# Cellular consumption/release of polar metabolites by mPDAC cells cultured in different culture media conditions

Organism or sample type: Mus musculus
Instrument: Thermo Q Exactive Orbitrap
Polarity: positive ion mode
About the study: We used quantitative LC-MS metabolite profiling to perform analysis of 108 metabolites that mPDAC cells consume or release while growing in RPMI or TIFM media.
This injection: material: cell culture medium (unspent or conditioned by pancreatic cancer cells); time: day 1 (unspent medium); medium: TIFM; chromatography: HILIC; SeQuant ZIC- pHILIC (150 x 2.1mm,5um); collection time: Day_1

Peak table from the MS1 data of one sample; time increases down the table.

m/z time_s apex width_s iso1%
439.383 207 4.0e4 22 -
183.079 207 4.0e4 21 -
151.097 208 6.9e5 8 -
284.332 208 5.8e5 59 -
90.055 208 3.4e5 6 -
92.062 208 2.8e5 7 -
402.359 208 2.0e5 17 -
262.145 208 1.7e5 8 -
186.088 208 1.2e5 18 -
207.125 209 9.0e5 231 -
168.124 209 7.5e5 8 -
180.125 209 3.4e5 8 -
302.197 209 2.3e5 10 -
230.141 209 2.1e5 109 -
129.102 209 1.4e5 11 -
311.130 211 9.3e5 7 -
169.134 211 8.7e5 7 -
127.087 211 7.8e5 6 -
361.188 211 4.8e5 6 -
252.108 211 4.6e5 5 -
310.132 211 4.2e5 8 -
306.182 211 4.1e5 5 -
208.064 211 3.9e5 7 -
280.166 211 3.7e5 23 -
104.107 211 3.4e5 26 -
247.167 211 3.4e5 7 -
138.095 211 3.3e5 5 -
109.124 211 3.1e5 18 -
130.082 211 3.0e5 7 -
165.106 211 2.7e5 8 -
205.147 211 2.7e5 6 -
413.109 211 2.3e5 8 -
374.172 211 2.0e5 8 -
192.272 211 2.0e5 6 -
107.608 211 1.9e5 7 -
93.018 211 1.7e5 6 -
256.783 211 1.6e5 8 -
212.129 211 1.5e5 6 -
88.783 211 1.4e5 7 -
187.145 211 1.4e5 10 -
